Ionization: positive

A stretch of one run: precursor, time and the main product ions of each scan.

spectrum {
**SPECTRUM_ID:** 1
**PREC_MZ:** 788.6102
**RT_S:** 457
788.610 (100%),
133.085 (16%),
771.586 (10%),
89.056 (9%),
786.496 (9%),
177.114 (8%),
184.073 (8%),
785.542 (6%),
786.833 (5%),
772.590 (4%),
786.546 (4%),
785.489 (4%),
117.088 (3%),
221.135 (3%),
773.596 (2%),
141.161 (2%),
483.374 (2%),
619.439 (2%),
161.119 (2%),
785.597 (2%),
131.059 (2%),
265.140 (2%),
787.033 (2%),
134.090 (2%),
246.141 (2%),
419.237 (1%)
}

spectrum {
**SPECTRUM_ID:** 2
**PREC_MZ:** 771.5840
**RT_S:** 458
771.588 (100%),
133.085 (40%),
89.058 (40%),
177.111 (40%),
313.309 (20%),
357.338 (17%),
225.263 (13%),
769.505 (13%),
309.188 (12%),
221.139 (11%),
547.327 (10%),
768.525 (9%),
117.085 (9%),
111.114 (8%),
767.490 (7%),
85.102 (7%),
719.185 (7%),
113.059 (7%),
551.450 (7%),
581.417 (7%),
768.597 (7%),
87.038 (6%),
214.159 (6%),
418.346 (6%),
750.413 (6%),
768.006 (6%),
435.973 (6%),
767.543 (6%)
}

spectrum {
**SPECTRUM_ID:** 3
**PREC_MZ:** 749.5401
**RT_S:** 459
749.540 (100%),
745.589 (1%)
}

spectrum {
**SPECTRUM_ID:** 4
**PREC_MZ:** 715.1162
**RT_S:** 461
715.115 (100%),
713.128 (21%),
713.464 (20%),
712.485 (4%),
707.791 (4%),
89.058 (4%),
276.152 (3%),
711.806 (3%),
133.085 (3%),
711.486 (3%),
144.075 (3%),
177.110 (2%),
707.450 (2%),
708.134 (2%),
331.199 (2%),
336.264 (2%),
380.280 (2%),
188.107 (2%),
674.105 (2%),
685.424 (1%),
711.916 (1%),
210.115 (1%)
}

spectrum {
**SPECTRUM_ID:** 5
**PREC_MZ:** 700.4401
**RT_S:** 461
700.440 (100%),
698.785 (20%),
698.453 (20%),
89.057 (10%),
133.084 (6%),
693.108 (4%),
188.103 (4%),
177.113 (4%),
692.787 (3%),
639.493 (3%),
221.137 (3%),
697.428 (3%),
685.756 (3%),
683.529 (3%),
178.114 (2%),
141.161 (2%),
166.088 (2%),
117.090 (2%),
463.248 (2%),
697.475 (2%),
684.520 (2%),
309.174 (2%),
232.134 (2%),
323.843 (2%),
515.355 (2%)
}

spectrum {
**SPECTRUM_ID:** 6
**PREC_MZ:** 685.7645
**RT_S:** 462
685.763 (100%),
684.112 (20%),
683.775 (17%),
133.085 (5%),
177.113 (5%),
89.058 (5%),
144.075 (4%),
210.117 (4%),
678.098 (3%),
678.434 (3%),
232.129 (3%),
682.464 (3%),
221.135 (3%),
678.768 (2%),
683.477 (2%),
166.088 (2%),
314.241 (2%),
188.104 (2%),
682.788 (2%),
683.539 (2%),
380.287 (2%),
683.429 (2%),
670.757 (1%),
254.141 (1%),
663.764 (1%),
594.005 (1%),
265.168 (1%),
363.901 (1%)
}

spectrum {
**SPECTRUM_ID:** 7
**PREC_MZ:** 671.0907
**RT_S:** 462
671.088 (100%),
669.104 (17%),
669.432 (15%),
89.058 (5%),
133.085 (5%),
177.111 (5%),
188.104 (4%),
663.759 (3%),
210.116 (3%),
664.103 (2%),
358.275 (2%),
221.138 (2%),
276.156 (2%),
333.187 (2%),
155.099 (2%),
663.424 (2%),
664.428 (1%),
657.362 (1%),
144.076 (1%),
232.131 (1%),
667.787 (1%),
314.241 (1%),
99.116 (1%),
265.168 (1%),
667.444 (1%)
}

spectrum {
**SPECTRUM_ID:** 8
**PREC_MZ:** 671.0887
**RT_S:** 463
671.088 (100%),
669.440 (17%),
669.101 (15%),
89.058 (6%),
663.424 (4%),
664.090 (4%),
133.086 (3%),
177.112 (3%),
188.103 (3%),
254.141 (3%),
166.088 (2%),
358.270 (2%),
232.127 (2%),
276.150 (2%),
199.124 (2%),
221.138 (2%),
421.237 (2%),
144.074 (2%),
336.255 (2%),
668.115 (2%),
87.043 (1%),
349.237 (1%)
}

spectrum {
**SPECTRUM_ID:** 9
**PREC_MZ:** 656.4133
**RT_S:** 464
656.411 (100%),
654.428 (15%),
654.762 (15%),
133.085 (8%),
89.058 (4%),
166.092 (3%),
177.112 (3%),
188.105 (2%),
210.118 (2%),
649.413 (2%),
649.087 (2%),
144.075 (2%),
648.747 (2%),
377.213 (2%),
221.138 (2%),
232.128 (2%),
117.090 (1%),
333.187 (1%),
653.458 (1%),
199.123 (1%),
336.265 (1%),
146.093 (1%)
}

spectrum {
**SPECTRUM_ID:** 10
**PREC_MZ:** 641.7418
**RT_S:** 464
641.736 (100%),
639.747 (13%),
640.084 (12%),
133.085 (10%),
89.058 (6%),
177.111 (6%),
232.130 (5%),
188.104 (3%),
155.099 (3%),
221.137 (3%),
377.220 (2%),
358.275 (2%),
166.088 (2%),
146.093 (2%),
144.079 (2%),
485.342 (2%),
639.406 (2%),
421.240 (2%),
639.451 (2%),
341.340 (2%),
336.258 (2%),
87.043 (1%),
210.117 (1%),
199.122 (1%),
124.078 (1%)
}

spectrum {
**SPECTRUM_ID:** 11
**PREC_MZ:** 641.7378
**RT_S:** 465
641.736 (100%),
639.749 (12%),
640.083 (11%),
89.057 (5%),
177.112 (4%),
133.086 (4%),
634.069 (3%),
210.115 (3%),
166.089 (3%),
634.412 (3%),
232.132 (2%),
188.103 (2%),
377.213 (2%),
221.136 (2%),
634.745 (2%),
358.273 (2%),
254.145 (1%),
144.075 (1%),
421.243 (1%),
287.165 (1%),
333.184 (1%),
549.982 (1%),
279.827 (1%),
349.240 (1%),
199.123 (1%),
639.394 (1%),
336.261 (1%)
}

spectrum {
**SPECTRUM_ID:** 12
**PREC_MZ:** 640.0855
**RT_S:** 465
640.085 (100%),
133.086 (33%),
89.058 (26%),
634.742 (20%),
177.111 (15%),
634.074 (12%),
634.407 (12%),
144.074 (11%),
358.270 (11%),
210.112 (10%),
638.098 (10%),
254.142 (9%),
188.106 (9%),
221.138 (8%),
341.339 (8%),
166.091 (8%),
349.238 (7%),
338.854 (7%),
549.980 (7%),
378.927 (6%),
402.800 (6%),
80.051 (6%),
279.817 (6%),
294.834 (6%),
265.163 (6%)
}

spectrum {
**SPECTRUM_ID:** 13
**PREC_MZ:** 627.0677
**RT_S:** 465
627.061 (100%),
625.409 (14%),
625.075 (11%),
89.059 (7%),
133.085 (7%),
624.034 (6%),
188.103 (5%),
619.727 (4%),
177.111 (4%),
620.070 (3%),
254.141 (3%),
144.077 (2%),
166.089 (2%),
210.117 (2%),
619.394 (2%),
221.142 (2%),
377.218 (2%),
232.130 (2%),
199.119 (2%),
336.256 (2%),
155.099 (2%),
250.806 (1%),
117.086 (1%),
358.275 (1%),
124.083 (1%)
}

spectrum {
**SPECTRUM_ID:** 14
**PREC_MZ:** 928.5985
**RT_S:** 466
928.597 (100%),
926.618 (13%),
926.117 (13%),
89.057 (2%),
924.625 (2%),
925.624 (2%),
177.111 (1%),
377.212 (1%),
925.569 (1%),
133.085 (1%),
895.594 (1%),
188.104 (1%),
221.138 (1%),
243.154 (1%),
896.101 (1%),
166.093 (1%),
179.096 (1%),
924.169 (1%),
85.093 (1%),
896.597 (1%),
385.366 (1%),
906.593 (1%),
199.127 (1%),
333.188 (1%),
276.157 (1%),
380.285 (1%),
924.128 (1%),
918.625 (1%)
}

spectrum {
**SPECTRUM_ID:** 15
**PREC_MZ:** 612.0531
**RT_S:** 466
612.051 (100%),
610.399 (8%),
133.085 (7%),
89.057 (5%),
188.103 (5%),
166.089 (4%),
144.077 (3%),
605.064 (3%),
177.112 (3%),
210.115 (3%),
604.723 (3%),
232.128 (3%),
254.142 (2%),
221.139 (2%),
610.041 (2%),
155.099 (2%),
377.217 (2%),
146.093 (1%),
605.396 (1%),
85.099 (1%),
124.078 (1%),
380.284 (1%),
402.296 (1%),
358.269 (1%),
97.099 (1%),
333.183 (1%)
}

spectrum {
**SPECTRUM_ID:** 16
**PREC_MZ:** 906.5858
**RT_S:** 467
906.584 (100%),
904.607 (14%),
904.107 (14%),
133.087 (1%),
177.113 (1%),
89.059 (1%),
267.173 (1%),
874.071 (1%),
895.588 (1%),
903.566 (1%),
896.099 (1%),
144.077 (1%),
311.298 (1%),
873.574 (1%),
902.601 (1%),
884.571 (1%),
903.131 (1%),
377.216 (1%)
}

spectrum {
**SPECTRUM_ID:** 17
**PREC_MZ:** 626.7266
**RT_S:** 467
626.724 (100%),
623.030 (18%),
625.073 (13%),
624.033 (11%),
133.085 (7%),
177.112 (6%),
619.739 (5%),
89.057 (5%),
232.133 (5%),
619.394 (4%),
188.101 (4%),
144.076 (4%),
336.258 (4%),
620.068 (4%),
541.006 (3%),
559.015 (3%),
210.115 (3%),
323.845 (3%),
221.141 (3%),
117.087 (3%),
166.092 (3%),
280.154 (2%),
267.946 (2%),
439.356 (2%),
393.970 (2%),
421.241 (2%),
97.102 (2%)
}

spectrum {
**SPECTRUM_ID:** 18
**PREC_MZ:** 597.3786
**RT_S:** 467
597.376 (100%),
89.058 (8%),
133.085 (7%),
595.724 (6%),
166.089 (5%),
188.105 (4%),
177.112 (4%),
590.051 (4%),
232.131 (3%),
144.077 (3%),
254.141 (3%),
210.117 (3%),
590.385 (2%),
380.285 (2%),
590.717 (2%),
363.915 (2%),
85.099 (2%),
117.089 (2%),
265.155 (2%),
506.291 (1%),
336.255 (1%),
221.139 (1%),
314.242 (1%),
134.089 (1%),
419.223 (1%),
279.823 (1%),
276.154 (1%)
}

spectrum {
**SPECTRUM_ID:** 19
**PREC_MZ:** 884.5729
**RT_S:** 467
884.570 (100%),
882.594 (15%),
882.094 (13%),
133.084 (3%),
89.057 (2%),
880.613 (2%),
177.112 (1%),
881.615 (1%),
124.083 (1%),
221.140 (1%),
874.085 (1%),
873.581 (1%),
851.571 (1%),
144.075 (1%),
333.187 (1%)
}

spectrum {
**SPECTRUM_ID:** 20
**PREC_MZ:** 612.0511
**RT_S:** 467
612.051 (100%),
610.399 (6%),
133.085 (6%),
166.092 (5%),
604.724 (4%),
89.057 (4%),
177.111 (4%),
232.131 (3%),
144.077 (3%),
358.270 (3%),
605.062 (3%),
188.105 (2%),
210.117 (2%),
363.917 (2%),
605.391 (2%),
314.245 (2%),
257.251 (2%),
254.148 (2%),
265.148 (2%),
609.078 (2%)
}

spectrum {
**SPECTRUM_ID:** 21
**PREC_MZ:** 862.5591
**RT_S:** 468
862.557 (100%),
860.578 (16%),
860.079 (16%),
133.086 (2%),
177.112 (2%),
89.058 (2%),
851.562 (1%),
852.064 (1%),
221.139 (1%),
858.604 (1%),
144.077 (1%),
311.299 (1%),
341.348 (1%),
380.285 (1%)
}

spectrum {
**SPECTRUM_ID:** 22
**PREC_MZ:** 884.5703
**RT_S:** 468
884.570 (100%),
880.608 (18%),
882.595 (18%),
882.095 (15%),
881.611 (9%),
133.085 (3%),
852.073 (2%),
89.059 (2%),
144.076 (1%),
852.565 (1%),
166.089 (1%),
851.567 (1%),
853.072 (1%),
873.581 (1%),
341.348 (1%),
879.601 (1%),
265.162 (1%),
385.363 (1%),
141.161 (1%),
377.213 (1%),
881.424 (1%),
421.237 (1%),
309.189 (1%),
177.108 (1%),
375.197 (1%),
862.565 (1%),
788.918 (1%)
}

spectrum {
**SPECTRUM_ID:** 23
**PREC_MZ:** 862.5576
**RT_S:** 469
862.556 (100%),
860.079 (19%),
860.579 (19%),
133.084 (2%),
311.295 (1%),
852.064 (1%),
177.112 (1%),
89.058 (1%),
312.296 (1%),
851.557 (1%),
221.140 (1%),
829.554 (1%),
830.053 (1%),
830.551 (1%),
858.611 (1%),
341.346 (1%),
254.145 (1%),
87.044 (1%),
859.598 (1%)
}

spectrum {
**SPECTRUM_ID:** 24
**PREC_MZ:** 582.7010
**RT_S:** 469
582.700 (100%),
133.085 (6%),
188.103 (5%),
166.092 (5%),
581.050 (4%),
177.112 (4%),
89.058 (4%),
232.127 (3%),
575.707 (3%),
221.138 (2%),
491.276 (2%),
575.372 (2%),
333.190 (2%),
265.143 (2%),
144.077 (2%),
235.792 (2%),
336.258 (2%),
324.182 (2%),
210.119 (2%),
146.095 (1%),
254.143 (1%),
576.044 (1%),
375.200 (1%),
565.476 (1%),
421.241 (1%),
309.175 (1%)
}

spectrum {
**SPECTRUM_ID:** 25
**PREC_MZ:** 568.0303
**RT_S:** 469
568.025 (100%),
133.085 (11%),
89.058 (9%),
188.104 (7%),
177.112 (5%),
166.090 (5%),
566.368 (5%),
144.076 (4%),
85.099 (4%),
232.128 (3%),
560.699 (3%),
124.079 (3%),
117.090 (2%),
210.116 (2%),
221.138 (2%),
314.244 (2%),
333.190 (2%),
141.166 (2%),
155.097 (2%),
336.258 (2%),
421.240 (2%),
377.212 (2%),
254.138 (2%),
199.133 (1%),
83.084 (1%)
}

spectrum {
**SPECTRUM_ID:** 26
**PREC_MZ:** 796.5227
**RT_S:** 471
796.517 (100%),
794.541 (13%),
794.039 (13%),
792.555 (9%),
133.084 (4%),
793.555 (4%),
177.110 (3%),
89.058 (3%),
221.138 (2%),
265.165 (2%),
199.125 (1%),
785.524 (1%),
117.090 (1%),
243.152 (1%),
786.033 (1%),
341.343 (1%),
421.242 (1%),
385.369 (1%),
786.531 (1%),
309.188 (1%),
87.041 (1%),
102.067 (1%),
166.087 (1%),
155.098 (1%)
}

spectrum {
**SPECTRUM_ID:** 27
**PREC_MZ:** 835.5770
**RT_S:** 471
835.577 (100%),
133.084 (2%),
833.570 (2%),
551.305 (1%),
311.294 (1%),
807.539 (1%),
831.617 (1%),
89.058 (1%),
312.293 (1%),
808.033 (1%),
177.111 (1%),
184.072 (1%)
}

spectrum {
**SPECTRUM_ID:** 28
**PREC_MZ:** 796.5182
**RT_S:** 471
796.518 (100%),
794.542 (20%),
794.039 (20%),
792.554 (13%),
793.558 (7%),
133.085 (2%),
89.058 (2%),
177.112 (2%),
221.139 (2%),
786.026 (2%),
785.522 (1%),
265.165 (1%),
763.515 (1%),
199.127 (1%),
341.342 (1%),
786.527 (1%)
}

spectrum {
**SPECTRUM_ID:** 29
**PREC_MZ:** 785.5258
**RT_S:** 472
311.295 (100%),
133.085 (52%),
89.058 (43%),
785.520 (38%),
177.112 (31%),
782.489 (29%),
782.998 (27%),
232.128 (20%),
254.143 (18%),
221.138 (16%),
312.296 (16%),
380.282 (15%),
341.340 (15%),
783.548 (14%),
166.089 (13%),
276.155 (13%),
85.098 (11%),
188.104 (11%),
385.368 (10%),
117.091 (10%),
783.493 (10%),
781.998 (9%),
298.170 (9%),
87.041 (9%),
377.213 (9%),
144.077 (9%),
781.490 (9%),
783.993 (8%)
}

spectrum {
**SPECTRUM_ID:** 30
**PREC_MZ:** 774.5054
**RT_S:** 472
774.504 (100%),
772.026 (20%),
772.528 (19%),
133.086 (3%),
177.113 (3%),
89.058 (2%),
764.015 (2%),
221.138 (2%),
763.510 (2%),
265.164 (1%),
243.153 (1%),
764.513 (1%),
312.298 (1%),
341.343 (1%),
199.125 (1%),
87.042 (1%)
}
